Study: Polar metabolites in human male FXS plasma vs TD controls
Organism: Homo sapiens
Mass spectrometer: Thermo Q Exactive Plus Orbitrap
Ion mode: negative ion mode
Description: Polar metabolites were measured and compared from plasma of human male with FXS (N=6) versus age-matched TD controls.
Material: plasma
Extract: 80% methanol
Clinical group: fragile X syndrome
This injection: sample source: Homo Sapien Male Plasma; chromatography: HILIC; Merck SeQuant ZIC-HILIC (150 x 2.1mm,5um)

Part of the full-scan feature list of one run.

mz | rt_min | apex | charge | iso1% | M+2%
253.217 | 1.92 | 2.4e6 | 1 | 18 | 20
537.417 | 1.92 | 2.0e6 | - | - | -
397.206 | 1.92 | 1.8e6 | 1 | 22 | -
233.183 | 1.92 | 1.4e6 | - | - | -
241.217 | 1.92 | 1.0e6 | 1 | 20 | -
227.201 | 1.94 | 4.3e6 | 1 | 14 | -
248.080 | 1.94 | 2.9e6 | 2 | 28 | -
465.359 | 1.94 | 1.4e6 | 1 | 33 | -
463.344 | 1.94 | 1.3e6 | 1 | 30 | -
844.572 | 1.94 | 1.3e6 | - | - | -
671.467 | 1.94 | 9.3e5 | - | - | -
374.245 | 1.94 | 2.8e6 | 1 | 20 | -
199.170 | 1.96 | 2.0e6 | 1 | 14 | -
371.190 | 1.96 | 9.3e5 | 1 | 24 | -
238.077 | 1.97 | 3.2e6 | 2 | 23 | -
254.623 | 1.99 | 1.1e6 | 2 | 39 | -
213.022 | 2.01 | 1.7e6 | - | - | -
131.035 | 2.03 | 1.2e6 | - | - | -
255.631 | 2.06 | 2.8e6 | 2 | 32 | -
171.138 | 2.06 | 2.3e6 | 1 | 12 | -
185.118 | 2.06 | 1.1e6 | - | - | -
157.122 | 2.10 | 1.6e6 | 1 | 11 | -
245.049 | 2.11 | 2.8e6 | 1 | 11 | 5
500.279 | 2.11 | 2.1e6 | 1 | 27 | -
449.255 | 2.11 | 9.0e5 | 1 | 26 | 5
199.006 | 2.13 | 3.4e6 | 1 | 9 | -
478.295 | 2.13 | 2.1e6 | 1 | 29 | -
165.091 | 2.13 | 1.0e6 | - | - | -
498.290 | 2.13 | 9.6e5 | 1 | 38 | -
584.358 | 2.15 | 8.7e6 | 1 | 31 | 6
476.279 | 2.15 | 5.3e6 | 1 | 25 | -
437.268 | 2.15 | 3.5e6 | 1 | 23 | 5
604.326 | 2.15 | 2.1e6 | 1 | 34 | -
118.040 | 2.15 | 1.4e6 | - | - | -
480.310 | 2.15 | 1.3e6 | - | - | -
131.035 | 2.15 | 1.3e6 | - | - | -
452.279 | 2.15 | 1.1e6 | 1 | 22 | -
582.343 | 2.16 | 5.5e6 | 1 | 30 | -
224.062 | 2.17 | 5.3e6 | 2 | 20 | -
225.069 | 2.17 | 1.7e6 | 2 | 22 | -
518.326 | 2.17 | 1.0e6 | - | - | -
459.252 | 2.18 | 1.3e6 | - | - | -
143.107 | 2.20 | 2.8e6 | 1 | 10 | -
556.326 | 2.20 | 2.8e7 | 1 | 28 | 5
580.326 | 2.20 | 1.8e7 | 1 | 31 | -
409.236 | 2.20 | 1.1e7 | 1 | 21 | 3
433.236 | 2.20 | 7.5e6 | 1 | 23 | -
435.252 | 2.20 | 4.0e6 | 1 | 26 | -
494.326 | 2.20 | 1.7e6 | 1 | 28 | 5
187.006 | 2.25 | 2.0e8 | 1 | 8 | 5
107.049 | 2.25 | 4.2e6 | 1 | 8 | -
188.006 | 2.25 | 1.3e6 | - | - | -
246.075 | 2.25 | 9.8e5 | 2 | 27 | -
481.047 | 2.25 | 8.8e5 | 1 | 27 | 62
153.018 | 2.27 | 3.4e6 | 1 | 6 | -
291.125 | 2.29 | 1.6e6 | 2 | 39 | -
448.307 | 2.32 | 7.2e6 | 1 | 28 | 5
583.257 | 2.32 | 8.7e5 | 1 | 39 | 8
391.286 | 2.32 | 8.0e5 | 1 | 25 | -
106.040 | 2.34 | 1.7e7 | - | - | -
91.029 | 2.34 | 2.2e6 | - | - | -
131.035 | 2.34 | 1.9e6 | - | - | -
263.628 | 2.36 | 2.0e6 | 2 | 29 | -
83.024 | 2.39 | 3.9e6 | - | - | -
129.055 | 2.41 | 2.0e7 | 1 | 7 | -
253.108 | 2.41 | 1.8e6 | 2 | 31 | -
285.126 | 2.41 | 1.1e6 | 1 | 19 | 8
267.124 | 2.42 | 2.2e6 | 1 | 14 | 3
507.224 | 2.42 | 1.4e6 | 1 | 28 | 4
203.001 | 2.43 | 6.5e6 | 1 | 7 | 5
464.302 | 2.43 | 1.7e6 | 1 | 31 | 6
115.075 | 2.43 | 1.1e6 | - | - | -
310.161 | 2.43 | 8.2e5 | 2 | 31 | -
218.997 | 2.46 | 8.3e5 | - | - | -
116.906 | 2.48 | 1.8e7 | 1 | 1 | 105
120.900 | 2.48 | 6.3e6 | 1 | 1 | 11
160.896 | 2.48 | 5.0e6 | 1 | 2 | 106
164.890 | 2.48 | 1.7e6 | - | - | -
131.035 | 2.48 | 1.5e6 | - | - | -
172.991 | 2.51 | 4.3e7 | 1 | 6 | 4
93.033 | 2.51 | 2.2e6 | 1 | 7 | -
248.973 | 2.55 | 9.8e5 | - | - | -
123.901 | 2.55 | 8.0e5 | - | - | -
93.033 | 2.58 | 1.4e6 | - | - | -
135.044 | 2.60 | 9.9e5 | 1 | 8 | -
131.035 | 2.60 | 9.2e5 | - | - | -
172.957 | 2.63 | 2.7e6 | - | - | -
161.986 | 2.65 | 8.9e6 | 1 | 5 | 5
266.018 | 2.65 | 1.1e6 | 2 | 22 | -
91.021 | 2.72 | 2.9e6 | - | - | -
89.023 | 2.72 | 1.4e6 | - | - | -
172.957 | 2.75 | 3.0e6 | - | - | -
131.035 | 2.77 | 1.4e6 | - | - | -
82.028 | 2.77 | 1.3e6 | - | - | -
115.039 | 2.82 | 1.2e6 | - | - | -
188.986 | 2.84 | 7.9e6 | 1 | 6 | 4
128.034 | 2.89 | 9.6e5 | - | - | -
157.051 | 2.91 | 1.2e6 | - | - | -
148.051 | 2.91 | 1.1e6 | 1 | 9 | -
133.051 | 2.91 | 1.0e6 | - | - | -
109.039 | 2.94 | 2.6e6 | - | - | -
145.051 | 2.94 | 2.6e6 | - | - | -
131.035 | 2.94 | 1.4e6 | 1 | 7 | -
94.979 | 2.99 | 8.5e6 | - | - | -
178.050 | 2.99 | 7.2e6 | 1 | 9 | -
263.104 | 3.03 | 2.7e6 | 1 | 14 | -
135.011 | 3.13 | 2.9e6 | 1 | 8 | -
126.935 | 3.20 | 5.6e6 | 1 | 2 | 71
82.945 | 3.20 | 2.3e6 | - | - | -
84.942 | 3.20 | 1.6e6 | - | - | -
204.981 | 3.20 | 1.3e6 | - | - | -
117.055 | 3.25 | 8.5e5 | - | - | -
188.002 | 3.27 | 2.2e6 | 1 | 7 | 4
131.035 | 3.27 | 1.1e6 | - | - | -
182.012 | 3.30 | 1.4e6 | - | - | -
259.010 | 3.32 | 5.7e6 | 2 | 22 | -
172.957 | 3.32 | 3.3e6 | - | - | -
89.023 | 3.32 | 1.3e6 | - | - | -
154.946 | 3.34 | 1.5e6 | - | - | -
172.957 | 3.39 | 3.8e6 | - | - | -
131.035 | 3.42 | 1.2e6 | 1 | 8 | -
109.039 | 3.51 | 2.7e6 | - | - | -
82.028 | 3.51 | 1.1e6 | - | - | -
132.056 | 3.54 | 3.1e6 | - | - | -
91.029 | 3.54 | 1.7e6 | - | - | -
131.035 | 3.54 | 1.5e6 | - | - | -
94.979 | 3.56 | 9.4e6 | - | - | -
89.023 | 3.56 | 1.2e6 | - | - | -
227.997 | 3.61 | 1.1e6 | - | - | -
133.991 | 3.66 | 1.1e6 | - | - | -
106.040 | 3.70 | 8.0e6 | - | - | -
131.035 | 3.80 | 9.4e5 | - | - | -
212.002 | 3.82 | 3.3e7 | 1 | 8 | 5
172.957 | 3.87 | 2.8e6 | - | - | -
204.066 | 3.87 | 1.4e6 | 1 | 11 | -
109.039 | 4.04 | 2.1e6 | - | - | -
131.035 | 4.04 | 1.1e6 | - | - | -
94.979 | 4.09 | 1.0e7 | - | - | -
103.039 | 4.14 | 1.4e6 | - | - | -
172.957 | 4.21 | 5.3e6 | - | - | -
131.035 | 4.21 | 1.2e6 | - | - | -
87.007 | 4.23 | 1.9e6 | 1 | 4 | -
109.039 | 4.33 | 2.8e6 | - | - | -
83.024 | 4.33 | 2.8e6 | - | - | -
110.975 | 4.33 | 1.5e6 | - | - | -
172.957 | 4.38 | 5.4e6 | - | - | -
222.991 | 4.43 | 1.9e6 | 1 | 6 | 5
134.046 | 4.50 | 5.2e6 | - | - | -
82.953 | 4.52 | 4.2e6 | - | - | -
84.950 | 4.57 | 1.6e6 | - | - | -
106.040 | 4.64 | 1.2e7 | - | - | -
91.029 | 4.64 | 1.5e6 | - | - | -
131.035 | 4.64 | 1.4e6 | 1 | 10 | -
92.024 | 4.64 | 1.3e6 | - | - | -
128.034 | 4.64 | 1.1e6 | 1 | 9 | -
94.979 | 4.66 | 1.2e7 | - | - | -
112.050 | 4.66 | 1.0e7 | 1 | 5 | -
181.050 | 4.71 | 2.5e6 | 1 | 9 | -
134.046 | 4.73 | 4.9e6 | - | - | -
83.024 | 4.73 | 2.4e6 | 1 | 4 | -
109.039 | 4.73 | 2.2e6 | - | - | -
82.028 | 4.73 | 1.2e6 | - | - | -
172.957 | 4.76 | 4.3e6 | - | - | -
131.035 | 4.81 | 1.2e6 | - | - | -
243.062 | 4.81 | 8.4e5 | 1 | 13 | -
164.071 | 4.83 | 1.4e7 | 1 | 10 | -
111.019 | 4.83 | 9.0e5 | - | - | -
94.979 | 4.85 | 1.3e7 | - | - | -
338.037 | 4.85 | 1.4e6 | 1 | 11 | 2
192.087 | 4.85 | 9.1e5 | 1 | 7 | -
172.957 | 4.88 | 5.4e6 | - | - | -
103.039 | 4.90 | 9.3e5 | - | - | -
131.035 | 4.92 | 9.1e5 | - | - | -
89.023 | 4.97 | 5.5e6 | - | - | -
128.034 | 5.00 | 1.0e6 | - | - | -
172.957 | 5.04 | 8.5e6 | - | - | -
154.946 | 5.04 | 3.6e6 | - | - | -
232.924 | 5.04 | 1.9e6 | - | - | -
90.026 | 5.04 | 1.1e6 | - | - | -
173.957 | 5.04 | 9.7e5 | 1 | 16 | -
134.046 | 5.07 | 5.3e6 | - | - | -
128.034 | 5.07 | 9.7e5 | - | - | -
160.061 | 5.07 | 9.0e5 | 1 | 7 | -
91.029 | 5.09 | 1.3e6 | - | - | -
135.030 | 5.09 | 1.2e6 | - | - | -
94.979 | 5.12 | 1.6e7 | - | - | -
107.035 | 5.12 | 7.1e6 | - | - | -
76.969 | 5.12 | 4.6e6 | - | - | -
132.056 | 5.12 | 3.2e6 | 1 | 8 | -
109.039 | 5.12 | 2.6e6 | - | - | -
131.035 | 5.12 | 1.7e6 | - | - | -
118.040 | 5.12 | 1.4e6 | 1 | 7 | -
121.051 | 5.12 | 1.4e6 | 1 | 6 | -
105.045 | 5.12 | 1.0e6 | - | - | -
148.051 | 5.12 | 1.0e6 | 1 | 10 | -
159.067 | 5.12 | 8.7e5 | - | - | -
90.008 | 5.12 | 8.5e5 | - | - | -
187.041 | 5.14 | 1.6e6 | 1 | 8 | 7
89.023 | 5.19 | 8.4e7 | 1 | 3 | 1
131.090 | 5.24 | 8.8e5 | - | - | -
